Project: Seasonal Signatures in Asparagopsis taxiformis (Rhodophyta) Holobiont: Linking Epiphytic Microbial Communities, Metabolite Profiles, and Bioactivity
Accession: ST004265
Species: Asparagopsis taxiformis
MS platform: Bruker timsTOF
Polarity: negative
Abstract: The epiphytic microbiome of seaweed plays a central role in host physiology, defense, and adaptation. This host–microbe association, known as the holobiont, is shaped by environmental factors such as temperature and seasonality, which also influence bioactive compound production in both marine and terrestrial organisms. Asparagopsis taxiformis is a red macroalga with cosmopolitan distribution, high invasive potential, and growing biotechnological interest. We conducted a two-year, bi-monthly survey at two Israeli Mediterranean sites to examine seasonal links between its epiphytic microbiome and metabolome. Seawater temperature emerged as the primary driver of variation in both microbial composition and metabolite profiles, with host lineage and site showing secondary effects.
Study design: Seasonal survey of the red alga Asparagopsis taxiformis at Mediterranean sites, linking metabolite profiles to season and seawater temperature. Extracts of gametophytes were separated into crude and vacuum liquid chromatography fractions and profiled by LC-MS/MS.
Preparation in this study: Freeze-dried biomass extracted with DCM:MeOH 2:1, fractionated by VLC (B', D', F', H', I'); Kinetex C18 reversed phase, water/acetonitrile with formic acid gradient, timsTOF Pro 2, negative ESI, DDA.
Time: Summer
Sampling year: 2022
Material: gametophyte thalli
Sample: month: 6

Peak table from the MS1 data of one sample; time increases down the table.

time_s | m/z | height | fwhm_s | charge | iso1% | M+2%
12 | 306.897 | 1.2e3 | 7 | - | - | -
23 | 143.916 | 2.2e3 | 16 | - | - | -
29 | 254.818 | 4.3e3 | 11 | - | - | -
29 | 222.925 | 3.9e3 | 7 | - | - | -
29 | 189.041 | 3.8e3 | 7 | - | - | -
30 | 344.948 | 4.4e3 | 7 | - | - | -
30 | 320.739 | 4.4e3 | 7 | - | - | -
30 | 202.899 | 4.2e3 | 5 | - | - | -
30 | 157.051 | 4.1e3 | 7 | - | - | -
30 | 153.020 | 4.0e3 | 7 | - | - | -
30 | 131.035 | 4.0e3 | 7 | - | - | -
30 | 139.004 | 3.8e3 | 9 | - | - | -
30 | 123.009 | 3.8e3 | 8 | - | - | -
30 | 118.999 | 3.7e3 | 7 | - | - | -
30 | 326.833 | 3.7e3 | 7 | - | - | -
30 | 111.009 | 3.6e3 | 7 | - | - | -
30 | 316.996 | 3.5e3 | 9 | - | - | -
30 | 268.828 | 3.4e3 | 7 | - | - | -
30 | 468.765 | 3.2e3 | 7 | - | - | -
30 | 496.634 | 3.0e3 | 7 | - | - | -
30 | 192.894 | 2.8e3 | 8 | - | - | -
30 | 337.078 | 2.8e3 | 9 | - | - | -
30 | 166.999 | 2.8e3 | 7 | - | - | -
30 | 298.942 | 2.5e3 | 7 | - | - | -
30 | 300.939 | 2.3e3 | 7 | - | - | -
32 | 199.061 | 4.4e3 | 7 | - | - | -
32 | 238.072 | 4.3e3 | 7 | - | - | -
32 | 117.929 | 4.2e3 | 6 | - | - | -
32 | 183.030 | 4.2e3 | 7 | - | - | -
32 | 284.822 | 3.9e3 | 9 | - | - | -
32 | 190.897 | 3.8e3 | 7 | - | - | -
32 | 418.781 | 3.6e3 | 7 | - | - | -
32 | 110.025 | 3.6e3 | 6 | - | - | -
32 | 420.778 | 3.5e3 | 7 | - | - | -
32 | 348.755 | 3.1e3 | 8 | - | - | -
32 | 155.035 | 3.0e3 | 7 | - | - | -
32 | 312.823 | 2.9e3 | 16 | - | - | -
32 | 464.768 | 2.9e3 | 7 | - | - | -
32 | 113.996 | 2.9e3 | 6 | - | - | -
32 | 494.641 | 2.7e3 | 10 | - | - | -
32 | 168.031 | 2.2e3 | 8 | - | - | -
34 | 196.062 | 4.0e3 | 8 | - | - | -
34 | 227.831 | 3.6e3 | 14 | - | - | -
35 | 198.840 | 3.9e3 | 14 | - | - | -
35 | 202.836 | 3.5e3 | 14 | - | - | -
35 | 166.898 | 3.4e3 | 10 | - | - | -
35 | 255.233 | 2.5e3 | 12 | - | - | -
35 | 234.976 | 1.8e3 | 65 | - | - | -
35 | 174.992 | 1.6e3 | 6 | - | - | -
37 | 224.836 | 1.7e3 | 9 | - | - | -
38 | 536.668 | 4.4e3 | 23 | - | - | -
42 | 357.826 | 4.0e3 | 23 | - | - | -
44 | 217.847 | 3.8e3 | 11 | - | - | -
44 | 213.851 | 3.6e3 | 15 | - | - | -
45 | 294.904 | 1.5e3 | 19 | - | - | -
45 | 168.031 | 1.4e3 | 7 | - | - | -
45 | 200.057 | 1.3e3 | 8 | - | - | -
46 | 310.942 | 2.0e3 | 14 | - | - | -
46 | 122.968 | 1.9e3 | 50 | - | - | -
46 | 181.026 | 1.6e3 | 9 | - | - | -
47 | 535.673 | 1.7e3 | 14 | - | - | -
49 | 334.897 | 1.6e3 | 19 | - | - | -
52 | 214.894 | 1.2e3 | 10 | - | - | -
61 | 328.879 | 1.3e3 | 11 | - | - | -
64 | 143.916 | 1.2e3 | 10 | - | - | -
74 | 288.887 | 1.4e3 | 7 | - | - | -
77 | 394.851 | 1.6e3 | 12 | - | - | -
83 | 114.934 | 1.1e3 | 7 | - | - | -
85 | 218.007 | 1.3e3 | 6 | - | - | -
85 | 132.982 | 1.2e3 | 8 | - | - | -
91 | 174.993 | 3.2e3 | 68 | - | - | -
91 | 180.842 | 1.2e3 | 6 | - | - | -
95 | 388.835 | 1.4e3 | 21 | - | - | -
96 | 134.923 | 1.6e3 | 118 | - | - | -
98 | 132.982 | 1.4e3 | 16 | - | - | -
100 | 184.823 | 1.6e3 | 19 | - | - | -
100 | 256.891 | 1.5e3 | 43 | - | - | -
108 | 235.906 | 1.2e3 | 10 | - | - | -
109 | 116.951 | 1.5e3 | 39 | - | - | -
110 | 156.943 | 2.4e3 | 230 | - | - | -
111 | 322.863 | 1.5e3 | 62 | - | - | -
111 | 198.954 | 1.4e3 | 19 | - | - | -
114 | 234.976 | 1.7e3 | 84 | - | - | -
129 | 334.896 | 1.3e3 | 20 | - | - | -
132 | 306.898 | 1.6e3 | 45 | - | - | -
137 | 294.905 | 1.1e3 | 10 | - | - | -
143 | 334.896 | 1.3e3 | 4 | - | - | -
148 | 346.847 | 1.4e3 | 10 | - | - | -
150 | 143.916 | 1.8e3 | 78 | - | - | -
164 | 306.897 | 1.4e3 | 28 | - | - | -
168 | 144.976 | 1.9e3 | 22 | - | - | -
174 | 262.908 | 1.3e3 | 10 | - | - | -
181 | 121.030 | 1.8e3 | 6 | - | - | -
183 | 264.926 | 1.7e3 | 119 | - | - | -
186 | 246.928 | 1.4e3 | 12 | - | - | -
198 | 144.976 | 1.3e3 | 35 | - | - | -
201 | 246.928 | 1.6e3 | 23 | - | - | -
217 | 262.908 | 1.3e3 | 5 | - | - | -
219 | 100.986 | 2.3e3 | 145 | - | - | -
219 | 143.916 | 1.4e3 | 19 | - | - | -
221 | 134.923 | 1.3e3 | 14 | - | - | -
231 | 143.916 | 1.3e3 | 8 | - | - | -
233 | 328.880 | 3.2e3 | 189 | - | - | -
233 | 306.898 | 1.8e3 | 66 | - | - | -
233 | 144.975 | 1.3e3 | 14 | - | - | -
236 | 372.823 | 3.9e3 | 34 | - | - | -
236 | 262.908 | 1.3e3 | 27 | - | - | -
237 | 394.851 | 2.9e3 | 130 | - | - | -
239 | 350.870 | 1.2e3 | 10 | - | - | -
240 | 346.847 | 1.3e3 | 35 | - | - | -
242 | 138.020 | 2.5e3 | 21 | - | - | -
242 | 255.233 | 1.7e3 | 110 | - | - | -
251 | 162.960 | 1.8e3 | 101 | - | - | -
251 | 264.926 | 1.2e3 | 5 | - | - | -
253 | 288.887 | 2.2e3 | 203 | - | - | -
255 | 386.854 | 1.4e3 | 13 | - | - | -
257 | 143.916 | 1.5e3 | 22 | - | - | -
257 | 262.907 | 1.2e3 | 10 | - | - | -
258 | 420.187 | 3.4e3 | 7 | - | - | -
258 | 196.062 | 2.1e3 | 27 | - | - | -
258 | 434.844 | 1.7e3 | 65 | - | - | -
260 | 214.835 | 2.5e3 | 23 | - | - | -
261 | 400.868 | 3.6e3 | 72 | - | - | -
261 | 174.841 | 1.4e3 | 13 | - | - | -
261 | 244.906 | 1.2e3 | 7 | - | - | -
263 | 218.831 | 2.7e3 | 22 | - | - | -
264 | 440.862 | 1.2e3 | 10 | - | - | -
266 | 294.763 | 3.3e3 | 121 | - | - | -
271 | 195.103 | 1.8e3 | 13 | - | - | -
271 | 350.871 | 1.4e3 | 10 | - | - | -
272 | 306.898 | 1.4e3 | 15 | - | - | -
273 | 440.729 | 3.1e3 | 10 | - | - | -
273 | 438.731 | 2.4e3 | 11 | - | - | -
273 | 204.913 | 2.0e3 | 218 | - | - | -
275 | 294.904 | 3.5e3 | 116 | - | - | -
276 | 292.765 | 3.5e3 | 125 | - | - | -
276 | 210.077 | 1.7e3 | 24 | - | - | -
278 | 312.914 | 2.4e3 | 122 | - | - | -
280 | 334.897 | 4.2e3 | 101 | - | - | -
280 | 434.844 | 1.3e3 | 8 | - | - | -
283 | 257.140 | 2.5e3 | 12 | - | - | -
283 | 225.114 | 2.1e3 | 9 | - | - | -
284 | 290.767 | 1.3e3 | 7 | - | - | -
287 | 182.825 | 4.3e3 | 209 | - | - | -
288 | 121.030 | 1.3e3 | 18 | - | - | -
290 | 177.092 | 1.6e3 | 7 | - | - | -
290 | 195.139 | 1.3e3 | 12 | - | - | -
292 | 356.827 | 2.4e3 | 7 | - | - | -
292 | 352.831 | 2.2e3 | 5 | - | - | -
292 | 418.862 | 1.9e3 | 11 | - | - | -
292 | 209.155 | 1.5e3 | 8 | - | - | -
292 | 253.145 | 1.4e3 | 8 | - | - | -
293 | 410.855 | 2.5e3 | 14 | - | - | -
293 | 412.853 | 1.5e3 | 5 | - | - | -
294 | 408.857 | 1.5e3 | 7 | - | - | -
295 | 324.728 | 2.9e3 | 23 | - | - | -
298 | 236.096 | 3.0e3 | 8 | - | - | -
298 | 136.040 | 1.9e3 | 27 | - | - | -
300 | 430.828 | 3.3e3 | 8 | - | - | -
300 | 181.160 | 2.9e3 | 10 | - | - | -
301 | 180.827 | 2.5e3 | 187 | - | - | -
302 | 100.986 | 1.4e3 | 11 | - | - | -
303 | 154.124 | 2.5e3 | 9 | - | - | -
303 | 516.862 | 1.5e3 | 7 | - | - | -
303 | 199.171 | 1.4e3 | 39 | - | - | -
304 | 184.823 | 2.5e3 | 184 | - | - | -
304 | 347.125 | 1.8e3 | 15 | - | - | -
306 | 374.836 | 2.7e3 | 9 | - | - | -
306 | 368.844 | 1.8e3 | 6 | - | - | -
307 | 299.045 | 2.2e3 | 28 | - | - | -
307 | 180.842 | 2.0e3 | 69 | - | - | -
307 | 460.634 | 2.0e3 | 5 | - | - | -
307 | 407.120 | 1.8e3 | 6 | - | - | -
307 | 182.989 | 1.3e3 | 12 | - | - | -
308 | 213.150 | 2.1e3 | 35 | - | - | -
309 | 335.161 | 2.8e3 | 11 | - | - | -
309 | 564.580 | 2.5e3 | 6 | - | - | -
309 | 353.112 | 2.4e3 | 8 | - | - | -
309 | 178.844 | 1.9e3 | 75 | - | - | -
309 | 566.578 | 1.8e3 | 6 | - | - | -
309 | 228.833 | 1.8e3 | 26 | - | - | -
311 | 499.754 | 1.8e3 | 16 | - | - | -
312 | 497.755 | 1.7e3 | 14 | - | - | -
312 | 574.683 | 1.3e3 | 9 | - | - | -
313 | 280.911 | 3.6e3 | 20 | - | - | -
313 | 502.748 | 2.3e3 | 18 | - | - | -
313 | 218.832 | 1.4e3 | 21 | - | - | -
314 | 138.056 | 2.4e3 | 27 | - | - | -
314 | 375.674 | 1.9e3 | 33 | - | - | -
314 | 578.680 | 1.3e3 | 6 | - | - | -
314 | 475.037 | 1.3e3 | 6 | - | - | -
316 | 508.772 | 4.3e3 | 10 | - | - | -
316 | 196.044 | 3.8e3 | 9 | - | - | -
316 | 371.678 | 2.0e3 | 28 | - | - | -
316 | 576.681 | 1.9e3 | 12 | - | - | -
316 | 506.775 | 1.7e3 | 5 | - | - | -
317 | 282.910 | 3.1e3 | 17 | - | - | -
317 | 496.754 | 2.4e3 | 20 | - | - | -
317 | 383.068 | 1.7e3 | 8 | - | - | -
318 | 221.067 | 3.3e3 | 32 | - | - | -
318 | 355.128 | 2.7e3 | 10 | - | - | -
318 | 290.140 | 1.9e3 | 6 | - | - | -
318 | 381.229 | 1.4e3 | 9 | - | - | -
320 | 341.197 | 2.5e3 | 8 | - | - | -
320 | 403.115 | 2.2e3 | 7 | - | - | -
320 | 377.110 | 2.1e3 | 11 | - | - | -
320 | 301.052 | 1.6e3 | 24 | - | - | -
320 | 226.833 | 1.3e3 | 23 | - | - | -
321 | 261.060 | 3.0e3 | 31 | - | - | -
321 | 391.152 | 2.9e3 | 10 | - | - | -
321 | 210.077 | 2.7e3 | 7 | - | - | -
321 | 100.986 | 1.9e3 | 18 | - | - | -
321 | 416.680 | 1.3e3 | 22 | - | - | -
323 | 323.102 | 2.2e3 | 9 | - | - | -
323 | 443.080 | 1.6e3 | 10 | - | - | -
323 | 420.676 | 1.3e3 | 17 | - | - | -
324 | 544.539 | 2.4e3 | 6 | - | - | -
324 | 534.550 | 2.1e3 | 6 | - | - | -
326 | 440.182 | 3.8e3 | 7 | - | - | -
326 | 526.765 | 3.0e3 | 13 | - | - | -
326 | 524.767 | 2.9e3 | 10 | - | - | -
326 | 421.739 | 2.9e3 | 9 | - | - | -
326 | 496.688 | 2.8e3 | 7 | - | - | -
326 | 498.126 | 2.0e3 | 6 | - | - | -
326 | 418.678 | 2.0e3 | 39 | - | - | -
326 | 144.965 | 1.8e3 | 223 | - | - | -
326 | 299.104 | 1.7e3 | 6 | - | - | -
326 | 500.125 | 1.6e3 | 7 | - | - | -
326 | 546.113 | 1.6e3 | 6 | - | - | -
326 | 209.119 | 1.4e3 | 7 | - | - | -
327 | 504.680 | 2.2e3 | 18 | - | - | -
327 | 311.187 | 1.8e3 | 7 | - | - | -
329 | 220.147 | 3.2e3 | 6 | - | - | -
329 | 361.141 | 2.5e3 | 15 | - | - | -
329 | 375.101 | 2.1e3 | 28 | - | - | -
330 | 638.512 | 2.7e3 | 8 | - | - | -
330 | 646.504 | 2.4e3 | 6 | - | - | -
330 | 351.218 | 1.9e3 | 9 | - | - | -
330 | 255.233 | 1.3e3 | 41 | - | - | -
332 | 408.713 | 3.0e3 | 6 | - | - | -
332 | 406.716 | 3.0e3 | 7 | - | - | -
332 | 621.022 | 2.0e3 | 13 | - | - | -
332 | 343.249 | 1.3e3 | 6 | - | - | -
333 | 440.996 | 3.3e3 | 9 | - | - | -
333 | 494.592 | 2.8e3 | 6 | - | - | -
333 | 492.594 | 2.3e3 | 7 | - | - | -
335 | 448.667 | 2.4e3 | 7 | - | - | -
335 | 456.659 | 1.8e3 | 7 | - | - | -
336 | 347.125 | 2.3e3 | 12 | - | - | -
336 | 305.177 | 1.6e3 | 7 | - | - | -
337 | 390.849 | 2.5e3 | 4 | - | - | -
337 | 430.799 | 2.3e3 | 6 | - | - | -
337 | 386.854 | 2.2e3 | 5 | - | - | -
337 | 548.670 | 2.2e3 | 21 | - | - | -
337 | 546.673 | 2.1e3 | 22 | - | - | -
338 | 371.125 | 2.8e3 | 10 | - | - | -
338 | 402.805 | 2.7e3 | 5 | - | - | -
338 | 411.038 | 2.1e3 | 7 | - | - | -
338 | 404.803 | 1.9e3 | 4 | - | - | -
338 | 634.722 | 1.6e3 | 5 | - | - | -
338 | 309.208 | 1.3e3 | 8 | - | - | -
339 | 446.755 | 2.6e3 | 6 | - | - | -
339 | 287.223 | 2.4e3 | 16 | - | - | -
339 | 409.041 | 2.3e3 | 5 | - | - | -
340 | 448.752 | 2.2e3 | 7 | - | - | -
340 | 400.869 | 1.7e3 | 14 | - | - | -
340 | 349.203 | 1.5e3 | 10 | - | - | -
341 | 400.668 | 2.8e3 | 10 | - | - | -
341 | 511.850 | 2.3e3 | 5 | - | - | -
341 | 225.114 | 2.0e3 | 14 | - | - | -
341 | 398.669 | 1.9e3 | 7 | - | - | -
341 | 162.960 | 1.8e3 | 137 | - | - | -
342 | 195.139 | 2.9e3 | 8 | - | - | -
342 | 333.208 | 1.9e3 | 38 | - | - | -
342 | 433.161 | 1.6e3 | 5 | - | - | -
344 | 327.136 | 4.3e3 | 8 | - | - | -
344 | 285.088 | 4.1e3 | 5 | - | - | -
344 | 343.188 | 4.1e3 | 8 | - | - | -
344 | 161.100 | 1.8e3 | 32 | - | - | -
345 | 511.034 | 3.5e3 | 8 | - | - | -
345 | 359.162 | 2.6e3 | 5 | - | - | -
345 | 533.016 | 2.3e3 | 8 | - | - | -
345 | 571.057 | 1.4e3 | 6 | - | - | -
345 | 227.165 | 1.3e3 | 6 | - | - | -
346 | 542.579 | 4.3e3 | 7 | - | - | -
346 | 208.908 | 3.5e3 | 16 | - | - | -
346 | 277.145 | 2.0e3 | 7 | - | - | -
348 | 530.677 | 3.9e3 | 7 | - | - | -
348 | 464.662 | 2.9e3 | 5 | - | - | -
348 | 417.131 | 2.7e3 | 8 | - | - | -
348 | 237.150 | 2.3e3 | 9 | - | - | -
348 | 556.656 | 2.0e3 | 6 | - | - | -
348 | 463.173 | 1.9e3 | 8 | - | - | -
348 | 184.864 | 1.7e3 | 11 | - | - | -
349 | 453.030 | 2.9e3 | 7 | - | - | -
349 | 472.653 | 2.9e3 | 5 | - | - | -
349 | 622.603 | 2.8e3 | 7 | - | - | -
349 | 620.605 | 2.6e3 | 6 | - | - | -
349 | 492.779 | 2.4e3 | 6 | - | - | -
349 | 301.144 | 2.3e3 | 7 | - | - | -
349 | 490.781 | 2.1e3 | 5 | - | - | -
350 | 209.155 | 1.5e3 | 4 | - | - | -
352 | 628.645 | 4.0e3 | 19 | - | - | -
352 | 465.174 | 2.7e3 | 7 | - | - | -
352 | 446.656 | 2.0e3 | 6 | - | - | -
352 | 448.654 | 1.8e3 | 6 | - | - | -
353 | 623.653 | 3.2e3 | 19 | - | - | -
353 | 408.806 | 2.7e3 | 17 | - | - | -
353 | 406.808 | 2.6e3 | 17 | - | - | -
353 | 514.648 | 1.8e3 | 5 | - | - | -
354 | 548.567 | 2.4e3 | 6 | - | - | -
354 | 516.647 | 1.4e3 | 4 | - | - | -
355 | 546.569 | 2.9e3 | 5 | - | - | -
355 | 365.233 | 2.0e3 | 9 | - | - | -
356 | 433.126 | 2.2e3 | 6 | - | - | -
356 | 186.970 | 1.6e3 | 4 | - | - | -
357 | 401.136 | 2.0e3 | 8 | - | - | -
357 | 588.966 | 1.9e3 | 4 | - | - | -
359 | 558.605 | 3.1e3 | 7 | - | - | -
359 | 660.500 | 2.9e3 | 15 | - | - | -
359 | 371.244 | 2.2e3 | 7 | - | - | -
359 | 658.502 | 2.2e3 | 14 | - | - | -
359 | 385.104 | 2.0e3 | 7 | - | - | -
359 | 612.601 | 1.9e3 | 8 | - | - | -
359 | 610.602 | 1.9e3 | 6 | - | - | -
359 | 138.056 | 1.7e3 | 15 | - | - | -
360 | 375.156 | 4.4e3 | 8 | - | - | -
360 | 433.162 | 3.5e3 | 7 | - | - | -
360 | 239.129 | 3.4e3 | 8 | - | - | -
360 | 560.603 | 3.2e3 | 9 | - | - | -
360 | 662.498 | 1.9e3 | 6 | - | - | -
361 | 451.209 | 4.2e3 | 8 | - | - | -
361 | 185.155 | 3.9e3 | 6 | - | - | -
361 | 656.591 | 1.6e3 | 9 | - | - | -
361 | 199.171 | 1.3e3 | 31 | - | - | -
362 | 307.192 | 2.7e3 | 13 | - | - | -
362 | 658.588 | 2.7e3 | 11 | - | - | -
362 | 400.868 | 2.0e3 | 46 | - | - | -
362 | 125.024 | 1.7e3 | 5 | - | - | -
362 | 660.588 | 1.6e3 | 10 | - | - | -
362 | 431.146 | 1.6e3 | 5 | - | - | -
364 | 363.218 | 3.0e3 | 9 | - | - | -
364 | 255.161 | 2.5e3 | 11 | - | - | -
364 | 361.202 | 2.3e3 | 5 | - | - | -
365 | 405.167 | 2.9e3 | 10 | - | - | -
365 | 373.141 | 2.6e3 | 8 | - | - | -
365 | 510.669 | 2.2e3 | 5 | - | - | -
365 | 313.239 | 2.0e3 | 11 | - | - | -
366 | 614.670 | 4.1e3 | 7 | - | - | -
366 | 458.832 | 4.1e3 | 7 | - | - | -
366 | 364.889 | 3.7e3 | 7 | - | - | -
366 | 460.829 | 3.2e3 | 7 | - | - | -
366 | 362.892 | 3.2e3 | 6 | - | - | -
366 | 464.659 | 2.9e3 | 6 | - | - | -
366 | 456.834 | 2.0e3 | 6 | - | - | -
368 | 662.617 | 3.5e3 | 6 | - | - | -
368 | 211.171 | 3.1e3 | 7 | - | - | -
368 | 186.969 | 2.0e3 | 7 | - | - | -
368 | 209.155 | 2.0e3 | 10 | - | - | -
368 | 291.161 | 1.8e3 | 11 | - | - | -
368 | 660.618 | 1.7e3 | 5 | - | - | -
369 | 664.613 | 3.2e3 | 6 | - | - | -
369 | 660.500 | 2.9e3 | 15 | - | - | -
369 | 194.083 | 2.8e3 | 7 | - | - | -
369 | 299.163 | 1.8e3 | 6 | - | - | -
370 | 257.176 | 2.3e3 | 5 | - | - | -
370 | 732.939 | 1.3e3 | 6 | - | - | -
371 | 152.035 | 2.4e3 | 5 | - | - | -
371 | 266.140 | 1.9e3 | 5 | - | - | -
371 | 357.146 | 1.8e3 | 5 | - | - | -
371 | 311.224 | 1.7e3 | 42 | - | - | -
372 | 318.829 | 2.9e3 | 5 | - | - | -
372 | 314.834 | 2.2e3 | 5 | - | - | -
372 | 325.203 | 1.8e3 | 7 | - | - | -
372 | 472.688 | 1.3e3 | 5 | - | - | -
373 | 664.733 | 3.6e3 | 6 | - | - | -
373 | 230.811 | 3.4e3 | 148 | - | - | -
373 | 662.734 | 2.7e3 | 5 | - | - | -
373 | 666.731 | 2.0e3 | 5 | - | - | -
373 | 572.503 | 1.8e3 | 5 | - | - | -
373 | 241.217 | 1.3e3 | 24 | - | - | -
373 | 242.790 | 1.3e3 | 9 | - | - | -
376 | 463.172 | 2.7e3 | 7 | - | - | -
377 | 352.213 | 3.8e3 | 6 | - | - | -
378 | 806.419 | 3.8e3 | 6 | - | - | -
378 | 808.417 | 3.4e3 | 6 | - | - | -
378 | 249.151 | 2.8e3 | 6 | - | - | -
378 | 804.420 | 2.4e3 | 5 | - | - | -
378 | 668.565 | 1.5e3 | 5 | - | - | -
380 | 700.572 | 3.1e3 | 8 | - | - | -
380 | 378.765 | 2.9e3 | 6 | - | - | -
380 | 380.763 | 2.9e3 | 6 | - | - | -
380 | 694.579 | 2.7e3 | 6 | - | - | -
380 | 638.988 | 1.9e3 | 8 | - | - | -
380 | 174.841 | 1.6e3 | 60 | - | - | -
381 | 239.060 | 3.1e3 | 6 | - | - | -
381 | 668.704 | 3.0e3 | 7 | - | - | -
381 | 335.223 | 1.6e3 | 53 | - | - | -
383 | 313.239 | 1.4e3 | 10 | - | - | -
384 | 377.230 | 2.1e3 | 11 | - | - | -
